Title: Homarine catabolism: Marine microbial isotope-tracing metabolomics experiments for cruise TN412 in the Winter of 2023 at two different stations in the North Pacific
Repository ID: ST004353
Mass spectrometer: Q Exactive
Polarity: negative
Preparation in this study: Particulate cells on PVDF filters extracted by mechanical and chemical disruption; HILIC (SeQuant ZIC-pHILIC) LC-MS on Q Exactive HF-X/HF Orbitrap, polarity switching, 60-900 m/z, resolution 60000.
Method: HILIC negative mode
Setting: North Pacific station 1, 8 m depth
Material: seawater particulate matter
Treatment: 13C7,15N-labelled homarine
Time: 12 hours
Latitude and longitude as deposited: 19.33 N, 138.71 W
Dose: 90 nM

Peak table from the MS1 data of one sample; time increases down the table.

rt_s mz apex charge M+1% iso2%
622 188.057 6.4e4 - - -
622 176.057 6.3e4 - - -
622 176.046 6.2e4 - - -
622 178.073 5.9e4 - - -
622 193.073 5.7e4 - - -
622 154.061 5.6e4 - - -
622 109.051 5.5e4 - - -
622 229.084 5.4e4 - - -
622 151.050 5.3e4 - - -
622 211.074 5.2e4 - - -
622 119.035 5.1e4 - - -
622 219.088 5.0e4 - - -
622 180.077 4.8e4 - - -
622 96.959 4.7e4 - - -
622 110.024 4.4e4 - - -
622 227.070 4.3e4 - - -
622 164.057 4.3e4 - - -
622 192.089 4.3e4 - - -
622 99.055 4.2e4 - - -
622 92.013 4.2e4 - - -
623 159.067 3.9e5 1 12 -
623 110.035 3.0e5 - - -
623 108.019 2.3e5 - - -
623 111.055 1.8e5 - - -
623 164.046 9.2e4 - - -
623 169.051 8.0e4 - - -
623 228.089 7.7e4 - - -
623 227.105 5.2e4 - - -
623 116.034 4.3e4 - - -
623 207.088 4.0e4 - - -
624 68.013 4.4e5 - - -
624 134.894 3.6e5 - - -
624 155.001 2.1e5 - - -
624 244.083 1.3e5 - - -
625 168.836 5.4e4 - - -
625 170.881 5.1e4 - - -
627 80.964 3.7e5 - - -
627 76.987 1.2e5 - - -
627 168.916 8.7e4 - - -
627 76.003 6.7e4 - - -
627 123.030 4.8e4 - - -
627 134.864 4.8e4 - - -
627 241.085 4.1e4 - - -
627 130.040 4.7e5 - - -
627 208.934 1.6e5 - - -
627 61.036 7.0e4 - - -
627 213.089 6.8e4 - - -
627 214.937 5.8e4 - - -
627 210.931 5.7e4 - - -
627 224.094 4.7e4 - - -
628 172.841 1.2e5 - - -
628 212.940 5.7e4 - - -
628 168.884 4.4e4 - - -
629 174.839 2.2e5 - - -
629 176.836 1.4e5 - - -
629 204.849 7.5e4 - - -
629 135.894 6.0e4 - - -
630 212.862 5.9e4 - - -
631 159.905 1.5e5 - - -
631 206.846 1.2e5 1 23 75
631 186.882 1.2e5 - - -
632 222.815 8.9e4 - - -
632 214.859 8.2e4 - - -
632 190.845 6.2e4 - - -
632 61.004 5.1e4 - - -
632 330.920 4.6e4 - - -
633 130.040 4.7e5 - - -
633 114.919 1.3e5 - - -
633 188.879 1.1e5 - - -
633 312.909 5.3e4 - - -
633 239.105 5.2e4 - - -
633 117.045 5.0e4 - - -
633 158.035 4.5e4 - - -
633 96.911 4.2e4 - - -
634 224.812 1.9e5 1 22 65
634 228.806 7.8e4 - - -
634 188.847 7.3e4 - - -
634 190.877 5.9e4 - - -
634 186.850 5.1e4 - - -
635 111.019 1.2e5 - - -
635 114.019 9.4e4 - - -
635 282.771 5.9e4 - - -
635 284.768 5.8e4 - - -
635 155.036 5.6e4 - - -
635 151.050 5.0e4 - - -
636 133.886 3.5e5 - - -
636 147.067 2.4e5 - - -
636 146.035 1.0e5 - - -
636 199.074 5.0e4 - - -
636 197.083 4.3e4 - - -
637 170.913 8.2e4 - - -
637 94.004 6.0e4 - - -
639 223.074 4.1e4 - - -
639 164.835 2.0e5 - - -
639 94.956 1.2e5 - - -
639 158.908 6.8e4 - - -
639 152.883 4.5e4 - - -
640 176.057 5.2e4 - - -
641 195.811 3.3e5 - - -
641 92.959 3.2e5 - - -
641 199.805 2.1e5 - - -
641 179.057 6.6e4 - - -
641 150.886 5.9e4 - - -
642 197.808 3.9e5 - - -
642 96.921 1.3e5 - - -
643 61.017 1.3e5 - - -
643 100.003 4.1e4 - - -
644 135.883 5.3e4 - - -
647 246.057 2.6e5 - - -
647 196.064 9.0e4 - - -
648 107.043 2.7e5 - - -
648 93.008 2.6e5 - - -
648 172.028 8.8e4 - - -
648 80.024 8.7e4 - - -
648 169.098 5.3e4 - - -
649 248.053 1.4e5 - - -
649 289.070 6.6e4 - - -
650 61.001 1.8e5 - - -
651 160.841 4.9e5 - - -
651 162.838 4.8e5 - - -
651 197.808 3.3e5 - - -
651 195.811 2.9e5 - - -
651 164.835 1.5e5 - - -
651 214.081 7.1e4 - - -
651 181.071 5.2e4 - - -
653 70.945 2.8e5 - - -
654 92.959 2.7e5 - - -
654 217.048 2.1e5 - - -
657 219.045 6.6e4 - - -
658 154.017 1.2e5 - - -
661 72.942 3.7e5 - - -
661 167.020 1.3e5 - - -
664 94.924 4.7e5 - - -
664 61.018 4.4e4 - - -
665 135.029 1.0e5 - - -
667 245.043 1.3e5 - - -
667 157.010 1.0e5 - - -
668 160.841 1.3e5 - - -
669 76.987 8.2e4 - - -
671 167.078 9.2e4 - - -
671 199.004 8.2e4 - - -
671 112.998 6.3e4 - - -
671 203.056 4.3e4 - - -
672 184.007 2.9e5 - - -
673 87.008 1.5e5 - - -
673 125.945 5.4e4 - - -
674 87.972 2.2e5 - - -
674 74.939 1.9e5 - - -
674 89.969 1.7e5 - - -
674 193.979 1.6e5 - - -
674 197.973 8.5e4 - - -
674 144.969 8.0e4 - - -
674 89.023 7.3e4 - - -
674 108.919 5.1e4 - - -
674 106.922 4.9e4 - - -
674 356.983 4.3e4 - - -
674 462.990 4.0e4 - - -
675 140.975 2.3e5 - - -
676 142.972 2.2e5 - - -
677 195.976 1.9e5 - - -
677 117.018 1.3e5 - - -
677 112.985 8.1e4 - - -
677 123.948 6.1e4 - - -
677 303.980 5.0e4 - - -
677 250.049 4.2e4 - - -
677 329.483 4.1e4 - - -
679 63.991 4.5e4 - - -
680 114.919 1.8e5 - - -
680 126.903 7.2e4 - - -
681 144.869 2.6e5 - - -
681 146.866 2.1e5 - - -
681 159.905 1.3e5 - - -
681 148.863 8.2e4 - - -
682 224.812 4.6e5 - - -
682 92.959 4.3e5 - - -
682 61.001 3.0e5 - - -
682 206.846 2.6e5 - - -
682 188.879 2.5e5 - - -
682 94.956 1.9e5 - - -
682 204.849 1.9e5 - - -
682 186.882 1.7e5 - - -
682 208.843 1.7e5 - - -
682 168.916 1.6e5 - - -
682 214.859 1.2e5 - - -
682 190.877 1.2e5 - - -
682 113.923 9.7e4 - - -
682 212.862 9.1e4 - - -
682 216.856 8.5e4 - - -
682 88.003 6.6e4 - - -
682 172.910 5.4e4 - - -
682 171.914 4.1e4 - - -
683 134.894 3.3e5 - - -
683 170.913 1.5e5 - - -
683 108.019 1.5e5 - - -
683 93.960 7.8e4 - - -
683 80.024 6.9e4 - - -
683 107.037 5.1e4 - - -
683 162.078 4.8e4 - - -
683 204.089 4.4e4 - - -
683 95.957 4.3e4 - - -
